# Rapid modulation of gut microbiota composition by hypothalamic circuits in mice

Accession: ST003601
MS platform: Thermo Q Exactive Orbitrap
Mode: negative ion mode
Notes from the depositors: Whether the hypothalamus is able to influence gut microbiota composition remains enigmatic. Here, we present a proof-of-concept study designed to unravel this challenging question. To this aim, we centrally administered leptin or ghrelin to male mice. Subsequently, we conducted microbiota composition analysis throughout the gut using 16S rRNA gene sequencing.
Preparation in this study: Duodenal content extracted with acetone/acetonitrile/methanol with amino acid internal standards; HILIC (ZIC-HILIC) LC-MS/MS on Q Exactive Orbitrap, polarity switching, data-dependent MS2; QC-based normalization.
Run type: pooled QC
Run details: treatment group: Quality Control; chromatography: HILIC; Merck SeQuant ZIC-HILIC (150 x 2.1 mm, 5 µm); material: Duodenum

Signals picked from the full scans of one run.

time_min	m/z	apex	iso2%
26.67	178.921	4.9e4	-
26.72	166.834	1.8e5	-
26.72	146.961	9.6e4	-
26.72	94.973	6.2e4	-
26.72	142.983	6.1e4	-
26.72	73.971	4.1e4	-
26.78	183.000	7.6e4	-
26.78	248.887	5.5e4	-
26.78	183.005	4.8e4	-
26.78	125.874	4.7e4	-
26.78	185.057	4.5e4	-
26.78	156.068	3.0e4	-
26.83	91.015	1.3e5	-
26.83	235.926	3.8e4	-
26.83	160.880	3.3e4	-
26.83	194.907	2.3e4	-
26.88	68.996	5.2e5	-
26.88	243.010	2.7e4	-
26.99	315.833	1.5e5	-
26.99	119.036	5.3e4	-
26.99	237.951	4.1e4	-
26.99	118.024	4.1e4	-
26.99	61.975	1.7e4	-
27.05	219.846	1.4e5	-
27.05	317.830	1.2e5	-
27.05	265.851	1.1e5	-
27.05	91.017	9.9e4	-
27.05	267.848	8.6e4	-
27.05	145.951	8.1e4	-
27.05	207.838	5.1e4	-
27.05	117.930	4.6e4	-
27.05	265.912	3.4e4	-
27.10	68.996	6.1e5	-
27.10	154.929	6.3e4	-
27.10	336.816	5.1e4	-
27.10	115.041	4.1e4	-
27.15	86.000	5.1e5	-
27.15	188.862	3.8e5	-
27.15	182.983	2.5e5	-
27.15	232.932	8.4e4	-
27.15	136.036	6.6e4	-
27.15	390.854	6.2e4	-
27.15	94.005	5.7e4	-
27.15	90.985	5.1e4	-
27.15	173.058	4.9e4	-
27.15	94.012	4.4e4	-
27.15	110.900	4.3e4	-
27.15	459.858	4.3e4	-
27.15	183.899	3.4e4	-
27.15	295.228	3.3e4	-
27.15	392.851	2.9e4	-
27.21	63.993	9.0e4	-
27.21	128.879	6.3e4	-
27.21	205.840	5.7e4	-
27.21	272.912	4.2e4	-
27.21	187.109	4.1e4	-
27.21	185.094	3.7e4	-
27.21	183.849	3.5e4	-
27.26	116.930	2.5e5	-
27.26	218.877	2.4e5	-
27.26	187.872	8.3e4	-
27.26	100.934	4.8e4	-
27.26	299.919	2.8e4	-
27.32	235.954	4.0e5	-
27.32	90.982	2.7e5	-
27.32	157.977	2.0e5	-
27.32	145.863	4.4e4	-
27.32	157.972	4.3e4	-
27.32	127.941	4.2e4	-
27.32	423.275	3.7e4	-
27.32	327.233	3.7e4	-
27.32	451.271	3.0e4	-
27.37	220.874	9.7e4	-
27.37	182.977	5.9e4	-
27.37	467.301	5.7e4	-
27.37	178.921	5.6e4	-
27.42	347.861	9.5e4	-
27.42	305.876	9.2e4	-
27.42	403.307	5.4e4	-
27.42	236.954	5.2e4	-
27.42	376.877	4.0e4	-
27.42	181.901	3.9e4	-
27.48	91.028	3.3e5	-
27.48	228.982	1.4e5	-
27.48	172.959	9.8e4	-
27.48	224.828	5.7e4	-
27.48	316.911	4.8e4	-
27.48	249.942	3.3e4	-
27.53	401.899	1.1e5	-
27.53	187.943	8.0e4	-
27.53	183.005	6.9e4	-
27.53	322.839	6.8e4	-
27.53	138.862	3.3e4	-
27.53	155.047	2.6e4	-
27.58	316.921	2.9e5	-
27.58	182.998	2.1e5	-
27.58	332.895	1.2e5	-
27.58	374.880	1.1e5	-
27.58	417.873	7.1e4	-
27.58	220.927	5.4e4	-
27.58	293.823	3.0e4	-
27.58	339.201	2.8e4	-
27.64	133.015	6.1e5	-
27.64	450.286	4.2e4	-
27.64	144.047	3.4e4	-
27.69	90.981	3.0e5	-
27.69	182.981	2.3e5	-
27.69	180.901	1.8e5	-
27.69	237.862	6.2e4	-
27.69	91.991	5.9e4	-
27.69	432.839	5.6e4	-
27.69	90.986	5.1e4	-
27.69	184.895	4.1e4	-
27.69	139.874	3.9e4	-
27.69	222.896	3.6e4	-
27.69	162.057	3.4e4	-
27.69	62.001	2.8e4	-
27.69	143.073	2.7e4	-
27.74	208.935	2.4e5	-
27.74	182.998	2.1e5	-
27.74	320.842	6.5e4	-
27.74	229.938	4.9e4	-
27.74	262.937	4.1e4	-
27.74	246.927	4.0e4	-
27.74	190.856	3.6e4	-
27.74	129.938	3.1e4	-
27.80	186.865	1.4e5	-
27.80	210.932	1.1e5	-
27.80	313.931	4.7e4	-
27.80	193.036	4.3e4	-
27.80	68.994	4.1e4	-
27.80	191.011	4.0e4	-
27.80	191.021	4.0e4	-
27.85	349.858	5.9e4	-
27.85	192.856	4.4e4	-
27.85	295.820	4.0e4	-
27.85	258.943	3.9e4	-
27.85	405.820	2.8e4	-
27.90	182.981	2.7e5	-
27.90	267.848	4.9e4	-
27.90	338.813	4.8e4	-
27.90	112.042	3.9e4	-
27.90	73.030	2.6e4	-
27.95	146.961	8.0e4	-
27.95	233.930	3.7e4	-
27.95	188.934	3.1e4	-
27.95	134.037	2.6e4	-
28.06	106.006	3.3e4	-
28.11	158.848	3.3e5	-
28.11	146.962	7.4e4	-
28.11	125.037	6.2e4	-
28.11	280.854	4.4e4	-
28.11	121.953	3.3e4	-
28.11	265.877	2.8e4	-
28.17	248.922	6.5e5	-
28.17	182.997	2.5e5	-
28.17	91.028	2.5e5	-
28.17	264.880	9.2e4	-
28.17	363.835	4.8e4	-
28.17	209.935	3.3e4	-
28.17	265.912	3.3e4	-
28.17	142.997	2.7e4	-
28.17	486.876	2.7e4	-
28.22	259.816	4.7e5	-
28.22	303.083	1.5e5	-
28.22	221.843	1.0e5	-
28.22	256.822	9.0e4	-
28.22	253.827	8.8e4	-
28.22	222.830	7.8e4	-
28.22	282.841	6.2e4	-
28.22	261.813	5.5e4	-
28.22	130.994	3.8e4	-
28.22	147.006	3.7e4	-
28.22	217.878	3.3e4	-
28.22	174.042	2.8e4	-
28.22	135.052	2.7e4	-
28.28	182.982	2.9e5	-
28.28	167.047	2.6e4	-
28.28	143.036	2.5e4	-
28.28	154.001	2.1e4	-
28.33	258.819	9.7e4	-
28.33	137.919	9.4e4	-
28.33	192.034	3.3e4	-
28.39	262.883	1.3e5	-
28.39	183.005	1.0e5	-
28.39	61.986	9.5e4	-
28.39	313.099	5.2e4	-
28.39	94.012	5.1e4	-
28.39	170.885	4.4e4	-
28.39	229.088	3.8e4	-
28.39	139.874	3.5e4	-
28.39	260.816	3.4e4	-
28.39	146.037	2.9e4	-
28.39	143.073	2.6e4	-
28.44	163.841	1.5e5	-
28.44	181.939	8.5e4	-
28.44	272.912	2.7e4	-
28.49	91.027	2.7e5	-
28.49	289.902	2.5e5	-
28.49	216.881	1.6e5	-
28.49	291.899	1.1e5	-
28.49	183.001	1.1e5	-
28.49	249.922	7.3e4	-
28.49	207.838	6.4e4	-
28.49	91.019	5.7e4	-
28.49	365.832	3.7e4	-
28.49	295.228	3.5e4	-
28.49	160.917	3.1e4	-
28.49	236.005	2.8e4	-
28.55	112.991	6.8e4	-
28.55	162.847	2.4e4	-
28.60	132.031	6.1e4	-
28.60	165.838	4.8e4	-
28.60	327.095	4.3e4	-
28.60	115.041	4.0e4	-
28.60	181.901	3.6e4	-
28.60	117.057	3.2e4	-
28.60	121.042	3.0e4	-
28.65	119.950	5.0e4	-
28.65	201.907	2.3e4	-
28.71	146.973	9.5e4	-
28.71	159.846	8.8e4	-
28.71	223.901	8.0e4	-
28.71	205.840	6.3e4	-
28.71	307.873	5.5e4	-
28.71	289.068	4.4e4	-
28.71	224.042	2.7e4	-
28.71	255.010	2.7e4	-
28.71	145.016	2.3e4	-
28.76	90.980	1.6e5	-
28.76	183.005	1.3e5	-
28.76	141.925	1.1e5	-
28.76	278.857	6.3e4	-
28.76	201.803	5.3e4	-
28.76	193.855	5.2e4	-
28.76	182.971	3.0e4	-
28.81	69.009	6.6e4	-
28.81	194.083	3.9e4	-
28.81	94.012	3.8e4	-
28.81	201.998	3.1e4	-
28.81	61.975	3.0e4	-
28.81	158.992	2.9e4	-
28.81	326.188	2.4e4	-
28.87	134.037	4.1e4	-
28.87	176.844	2.7e4	-
28.92	132.869	6.2e5	-
28.92	182.924	5.6e4	-
28.92	453.305	5.3e4	-
28.92	219.015	2.3e4	-
28.97	91.015	9.1e4	-
28.97	92.011	6.9e4	-
28.97	155.047	4.4e4	-
28.97	73.030	3.8e4	-
28.97	327.233	3.6e4	-
28.97	222.903	3.3e4	-
28.97	293.823	2.9e4	-
28.97	99.010	2.7e4	-
29.03	134.977	3.6e4	-
29.03	423.275	3.2e4	-
29.03	450.286	2.9e4	-
29.03	173.047	2.4e4	-
29.08	66.010	3.2e5	-
29.08	159.079	3.8e4	-
29.08	350.126	3.3e4	-
29.08	112.955	2.4e4	-
29.13	63.993	1.2e5	-
29.13	91.016	9.6e4	-
29.19	182.982	3.9e5	-
29.19	62.985	5.8e4	-
29.19	208.846	3.3e4	-
29.19	122.977	3.2e4	-
29.19	325.239	2.9e4	-
29.24	82.972	3.8e5	-
29.24	91.027	2.2e5	-
29.24	84.010	8.9e4	-
29.24	183.055	5.9e4	-
29.24	229.086	4.6e4	-
29.24	68.014	2.6e4	-
29.24	185.057	2.6e4	-
29.29	194.924	3.1e4	-
29.29	247.989	2.8e4	-
29.29	200.032	2.8e4	-
29.29	160.916	2.7e4	-
29.29	400.279	2.6e4	-
29.29	177.042	2.3e4	-
29.34	182.975	6.8e4	-
29.34	467.302	4.9e4	-
29.34	307.873	3.3e4	-
29.34	194.990	2.9e4	-
29.40	159.079	2.9e4	-
29.40	148.981	2.6e4	-
29.40	224.042	2.5e4	-
29.45	183.005	1.3e5	-
29.45	126.906	6.6e4	-
29.45	130.089	2.9e4	-
29.50	183.001	1.2e5	-
29.50	178.027	3.6e4	-
29.50	143.036	2.9e4	-
29.50	82.030	2.8e4	-
29.56	140.011	6.2e4	-
29.56	164.840	5.5e4	-
29.56	137.001	4.6e4	-
29.56	295.820	3.8e4	-
29.56	146.948	2.3e4	-
29.61	82.947	5.9e4	-
29.61	213.912	3.9e4	-
29.61	293.177	3.7e4	-
29.61	94.012	2.9e4	-
29.61	353.201	2.6e4	-
29.61	115.922	2.4e4	-
29.61	115.041	2.3e4	-
29.67	182.998	3.3e5	-
29.67	182.923	6.9e4	-
29.67	403.307	3.2e4	-
29.67	424.177	2.9e4	-
29.67	186.043	2.7e4	-
29.72	82.972	4.1e5	-
29.72	147.015	1.6e4	-
29.77	154.001	1.8e4	-
29.83	84.010	1.1e5	-
29.83	189.863	3.1e4	-
29.94	182.975	6.4e4	-
29.94	164.892	3.3e4	-
29.94	187.109	2.2e4	-
29.99	91.028	1.7e5	-
29.99	90.980	1.2e5	-
29.99	229.086	4.2e4	-
29.99	332.916	3.6e4	-
29.99	193.037	3.4e4	-
29.99	247.989	2.3e4	-
30.04	182.982	4.6e5	-
30.04	146.973	6.0e4	-
30.04	229.016	2.8e4	-
30.04	167.047	2.7e4	-
30.04	215.033	2.5e4	-
30.10	229.006	2.2e5	-
30.10	255.010	3.1e4	-
30.10	320.842	1.9e4	-
30.15	83.026	4.2e5	-
30.15	138.032	1.1e5	-
30.15	228.902	4.6e4	-
30.15	210.843	3.1e4	-
30.15	117.930	3.0e4	-
30.15	112.042	2.7e4	-
30.15	156.068	2.4e4	-
30.15	82.030	2.4e4	-
30.15	120.929	2.2e4	-
30.20	251.839	3.7e4	-
30.20	201.803	3.2e4	-
30.20	201.078	2.4e4	-
30.20	174.965	2.4e4	-
30.20	144.047	2.2e4	-
30.20	256.822	2.0e4	-
30.26	182.983	4.8e5	-
30.26	183.005	1.2e5	-
30.26	168.859	5.1e4	-
30.26	137.000	4.8e4	-
30.26	87.004	2.9e4	-
30.26	162.057	2.8e4	-
30.26	173.058	2.5e4	-
30.26	179.022	1.8e4	-
30.31	172.099	1.9e4	-
30.36	69.009	9.0e4	-
30.36	113.026	2.5e4	-
30.36	369.128	2.4e4	-
30.36	152.011	1.9e4	-
30.42	127.053	2.6e4	-
30.42	97.005	1.9e4	-
30.42	67.013	1.7e4	-
30.47	82.972	4.8e5	-
30.47	113.990	2.5e5	-
30.47	90.981	1.4e5	-
30.47	112.982	5.3e4	-
30.47	91.029	3.8e4	-
30.47	90.990	3.5e4	-
30.47	229.938	2.7e4	-
30.53	91.001	6.0e5	-
30.53	188.862	2.8e4	-
30.53	189.863	2.7e4	-
30.53	154.920	2.5e4	-
30.53	94.973	2.3e4	-
30.53	295.820	2.3e4	-
30.53	62.001	2.2e4	-
30.58	182.983	4.7e5	-
30.58	228.985	2.6e5	-
30.58	72.943	1.1e5	-
30.58	191.108	3.3e4	-
30.58	185.057	2.2e4	-
30.58	186.043	2.0e4	-
30.64	94.016	2.9e4	-
30.64	112.006	2.1e4	-
30.69	66.010	4.2e5	-
30.69	133.018	2.6e4	-
30.69	132.022	2.4e4	-
30.69	164.073	2.4e4	-
30.69	119.027	2.3e4	-
30.69	115.041	2.2e4	-
30.74	112.992	7.0e4	-
30.74	61.990	6.5e4	-
30.74	91.991	4.4e4	-
